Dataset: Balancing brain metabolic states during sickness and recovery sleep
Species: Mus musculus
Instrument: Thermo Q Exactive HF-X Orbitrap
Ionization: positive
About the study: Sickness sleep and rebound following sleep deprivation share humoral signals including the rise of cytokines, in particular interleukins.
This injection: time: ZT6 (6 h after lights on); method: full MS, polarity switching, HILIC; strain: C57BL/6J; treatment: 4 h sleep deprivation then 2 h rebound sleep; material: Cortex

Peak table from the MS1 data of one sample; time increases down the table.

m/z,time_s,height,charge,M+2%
383.1155,608,8.7e5,-,-
244.0789,608,7.9e5,-,-
556.7930,608,2.9e5,-,-
414.8830,608,2.7e5,-,-
540.8330,608,2.5e5,-,-
233.1130,609,4.7e6,1,-
216.0865,609,6.4e5,-,-
382.9589,609,3.1e5,-,-
402.0555,610,6.8e5,-,-
278.0632,610,6.4e5,-,-
122.0811,611,3.2e6,-,-
109.0283,611,2.6e6,1,-
283.0185,611,1.2e6,-,-
285.1205,611,7.6e5,-,-
212.0707,611,4.7e5,-,-
144.1018,613,1.5e6,-,-
562.1540,613,7.3e5,1,-
324.0586,615,5.0e6,1,-
112.0504,615,3.1e6,1,-
623.0304,615,3.9e5,-,-
588.0860,615,3.5e5,-,-
156.0767,616,5.2e6,-,-
171.1127,616,3.7e6,-,-
346.0404,616,9.4e5,-,-
268.1022,616,9.0e5,-,-
469.0488,616,3.6e5,-,-
219.1338,616,3.2e5,-,-
507.0334,616,2.4e5,-,-
193.9977,617,2.5e6,-,-
223.0744,617,2.0e6,1,-
191.0661,618,8.1e5,-,-
212.0888,619,5.6e5,-,-
316.9037,619,5.1e5,-,-
156.0767,620,5.6e6,-,-
128.1069,620,3.2e6,-,-
124.0869,620,2.9e6,-,-
237.0156,620,8.0e5,-,-
338.8857,620,2.6e5,-,-
219.0051,622,1.6e6,1,-
243.0262,622,1.5e6,-,-
212.0984,622,1.1e6,-,-
261.0366,622,7.7e5,-,-
273.0365,622,5.8e5,-,-
313.0290,622,5.3e5,-,-
212.1021,622,4.2e5,-,-
176.9615,624,1.7e6,-,-
303.0471,624,1.3e6,1,-
198.9530,624,1.3e6,-,-
343.0395,624,2.9e5,-,-
111.0440,624,2.5e5,-,-
124.0968,625,2.4e6,1,-
97.0283,625,9.8e5,-,-
502.9857,625,4.9e5,-,-
589.0434,626,8.8e5,1,-
212.1009,626,5.4e5,-,-
665.0384,626,2.9e5,-,-
122.0811,627,3.9e6,-,-
584.0880,627,2.6e6,1,5
124.0869,627,2.6e6,-,-
125.0709,627,1.6e6,-,-
88.1120,627,1.1e6,-,-
580.9726,627,9.3e5,1,-
426.9907,627,7.7e5,1,-
212.0687,627,3.7e5,-,-
136.0617,628,2.2e6,-,-
195.1226,628,3.6e5,-,-
262.0502,628,3.3e5,-,-
198.0272,628,2.6e5,-,-
291.1294,630,1.5e6,1,-
405.1608,630,2.7e5,-,-
124.0869,631,2.4e6,-,-
649.0213,631,2.9e5,-,-
563.9220,631,2.5e5,1,-
529.9718,632,2.1e6,1,11
529.9843,632,1.7e6,1,-
683.9659,632,7.8e5,1,-
627.9484,632,3.5e5,1,-
346.1255,632,3.0e5,-,-
127.0003,632,2.8e5,-,-
431.1017,633,5.2e6,1,8
239.1387,633,3.0e6,-,-
422.0353,633,2.4e6,1,-
871.0597,633,6.9e5,1,-
427.0946,633,6.8e5,-,-
570.9985,633,5.2e5,1,-
912.0038,633,5.0e5,1,-
567.9689,633,4.0e5,-,-
126.9988,633,3.6e5,-,-
617.9470,633,2.6e5,-,-
136.0617,634,2.6e6,-,-
540.0286,634,4.7e5,-,-
768.0660,634,3.5e5,-,-
631.3129,634,2.5e5,-,-
152.0566,635,2.9e6,1,-
538.0826,635,4.5e5,-,-
386.0466,636,6.0e5,1,-
243.0738,640,1.1e6,-,-
320.1084,640,3.0e5,-,-
744.0817,641,1.3e6,1,-
242.6418,641,1.2e6,2,-
234.0768,641,5.1e5,-,-
278.0633,642,2.3e6,1,-
283.0186,642,2.2e6,1,-
225.0157,642,1.4e6,-,-
127.0389,642,1.2e6,-,-
372.5445,642,9.1e5,2,-
521.0661,642,6.2e5,-,-
207.0052,642,5.5e5,-,-
339.0138,642,3.7e5,-,-
316.9038,642,3.0e5,-,-
709.6468,642,2.4e5,-,-
261.0368,643,5.3e6,1,-
114.0662,643,3.6e6,-,-
98.9841,643,2.2e6,-,-
205.0025,643,4.4e5,-,-
205.1182,643,3.7e5,-,-
458.9823,643,3.5e5,-,-
298.9925,643,3.3e5,-,-
343.0533,644,1.3e6,-,-
375.1140,644,4.0e5,-,-
327.0794,645,5.5e6,-,-
194.0843,645,4.4e6,-,-
198.9531,645,3.1e6,-,-
408.1606,645,2.0e6,1,-
263.0870,645,1.8e6,1,-
437.0004,645,1.8e6,1,-
404.0249,645,1.1e6,-,-
394.8909,645,5.6e5,-,-
254.9482,645,3.8e5,-,-
236.9377,645,3.4e5,-,-
612.9642,645,3.0e5,-,-
214.9270,645,2.9e5,-,-
721.2136,645,2.6e5,-,-
84.0443,647,4.5e6,-,-
552.8440,647,1.8e6,-,-
287.0868,647,1.8e6,-,-
102.0549,647,1.3e6,-,-
178.9752,647,1.0e6,-,-
374.9165,647,1.0e6,-,-
550.8802,647,6.9e5,-,-
76.2730,647,6.7e5,-,-
241.0816,647,6.2e5,-,-
158.0447,647,5.3e5,-,-
710.2195,647,5.2e5,-,-
76.2737,647,4.8e5,-,-
212.1198,647,4.3e5,-,-
269.0763,647,4.3e5,-,-
306.0947,647,3.8e5,-,-
161.0960,647,3.7e5,-,-
245.0766,647,3.5e5,-,-
131.0531,648,4.1e5,-,-
621.5679,649,8.5e5,-,-
618.1975,649,3.8e5,-,-
176.9643,650,2.5e6,-,-
187.0002,650,1.8e6,-,-
176.9812,650,1.3e6,-,-
276.1954,650,8.1e5,-,-
362.9637,650,6.7e5,-,-
721.4994,650,6.3e5,-,-
140.9946,650,5.1e5,-,-
710.3620,650,4.9e5,-,-
141.0909,650,4.4e5,-,-
220.1819,650,3.4e5,-,-
108.0807,650,3.1e5,-,-
414.8618,650,3.1e5,-,-
78.9936,650,2.5e5,-,-
239.9668,651,2.5e6,1,-
95.9965,651,2.3e6,-,-
409.8519,651,7.8e5,-,-
902.7949,651,6.8e5,-,-
193.9811,651,5.6e5,-,-
193.9872,651,5.5e5,-,-
140.9495,651,4.2e5,-,-
193.9840,651,4.0e5,-,-
550.8677,652,5.2e6,1,-
374.9041,652,3.4e6,1,10
415.9305,652,2.7e6,-,-
257.9773,652,2.3e6,1,-
392.9144,652,1.6e6,-,-
194.9946,652,1.6e6,-,-
219.0009,652,1.5e6,-,-
545.9250,652,1.2e6,-,-
621.1926,652,1.1e6,-,-
132.2228,652,8.1e5,-,-
735.0704,652,7.7e5,-,-
132.2244,652,6.7e5,-,-
280.1619,652,5.9e5,-,-
95.9955,652,5.2e5,-,-
78.3165,652,5.1e5,-,-
408.8540,652,4.5e5,-,-
584.8182,652,4.2e5,-,-
354.8706,652,4.2e5,-,-
291.0817,652,4.1e5,-,-
414.8483,652,3.9e5,-,-
238.9736,652,3.6e5,-,-
572.8151,652,3.6e5,-,-
316.9393,652,3.4e5,-,-
195.0010,653,4.6e6,-,-
88.2330,653,4.4e6,-,-
194.9816,653,1.9e6,-,-
